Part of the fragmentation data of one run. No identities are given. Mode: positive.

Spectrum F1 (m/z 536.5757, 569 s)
87.0420	123
99.0816	58
124.0836	55
198.9179	68
199.9102	53
254.2541	55
279.1803	48
281.2989	61
282.2772	471
283.1572	46
283.2778	72
284.2984	229
297.0851	58
299.3024	84
366.2301	55
397.7961	51
499.2529	67
509.4189	51
533.3325	90
534.4010	63
534.5760	70
536.5781	999

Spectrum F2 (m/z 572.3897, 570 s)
92.0635	71
115.0751	110
133.0820	168
164.0807	71
166.0928	81
184.2055	100
227.2016	246
231.1504	97
239.2341	74
294.2407	68
295.2425	100
311.2910	84
322.2198	65
372.9391	116
403.3658	94
417.2308	103
527.3558	142
569.3121	340
569.4894	71
570.3281	142
570.4583	155
572.3942	999

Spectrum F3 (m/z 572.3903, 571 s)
118.0946	80
124.0774	111
161.1289	93
184.2066	121
204.1332	87
227.1998	99
258.1946	96
283.2718	93
325.1347	71
327.1888	71
348.2328	108
363.2487	68
402.2786	111
429.3656	68
439.3852	84
441.3359	93
475.2791	102
527.3516	77
547.2956	96
570.4555	87
570.5465	114
572.3917	999

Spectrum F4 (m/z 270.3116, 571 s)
85.0986	967
167.1422	999
252.2289	838

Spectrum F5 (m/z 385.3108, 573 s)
117.0351	169
117.9575	242
119.0857	242
133.1017	395
144.0873	258
148.0323	169
171.1197	500
187.1488	153
203.1623	210
216.1793	169
227.1835	201
281.2475	145
284.1562	177
295.2548	234
338.3414	999
339.3395	282
341.1858	298
342.1775	274
342.2036	185
367.2887	290
383.2010	193
383.2782	524

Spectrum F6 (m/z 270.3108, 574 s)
85.1007	999
100.0324	485
100.9862	685
111.0408	657
207.1209	599
214.1855	485

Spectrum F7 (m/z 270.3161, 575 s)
83.0851	130
97.0648	50
111.0786	55
131.1072	67
193.0566	57
224.1339	97
225.1065	36
270.3183	999

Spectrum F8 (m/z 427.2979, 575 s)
81.0680	739
84.0468	200
117.0906	250
135.0787	290
151.0837	200
163.1102	280
165.0915	999
177.0906	320
191.0992	270
219.1365	340
291.1613	330
293.2044	230
319.3011	250
336.3219	340
369.3117	320
373.3037	260
411.0799	200
412.3771	240
425.1730	230
425.2089	440
425.2619	260
425.4753	230

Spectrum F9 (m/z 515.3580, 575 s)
82.9416	73
84.0426	169
119.0817	49
176.9618	59
180.8637	78
206.8886	59
212.1032	54
267.1796	139
283.2617	106
288.0669	47
373.7667	42
377.2879	75
406.7761	71
431.3523	75
435.3520	54
469.3093	113
479.3272	66
487.3278	59
512.5059	202
512.8271	49
513.4197	47
515.3575	999

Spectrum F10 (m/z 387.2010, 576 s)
94.8849	33
136.0424	38
185.1314	45
190.8991	52
278.0431	51
280.9391	31
283.1568	34
341.1879	76
368.2518	63
385.2084	29
385.2607	243
385.3510	31
387.1990	999

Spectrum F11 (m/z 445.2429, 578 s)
87.0427	42
107.0812	42
183.1760	45
219.0542	38
341.1928	104
387.2154	53
395.1603	34
399.2303	91
400.2436	38
422.9363	47
442.1881	36
443.2932	262
443.3336	374
445.2407	999

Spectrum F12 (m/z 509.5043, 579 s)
157.1239	148
186.9589	99
203.1830	88
205.1050	77
228.2232	91
253.2660	96
254.2466	999
255.2496	154
258.9458	135
265.1317	91
271.2687	288
273.2031	115
281.2900	209
282.2816	834
283.2889	156
285.1339	132
299.3009	307
300.3109	88
310.3091	118
457.8792	80
465.3740	154
509.5058	886

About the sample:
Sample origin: Homo sapiens
MS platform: maXis
Study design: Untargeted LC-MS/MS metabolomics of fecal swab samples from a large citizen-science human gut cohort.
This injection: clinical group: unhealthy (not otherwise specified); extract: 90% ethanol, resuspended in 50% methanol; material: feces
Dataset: AmericanGut3K dataset
MassIVE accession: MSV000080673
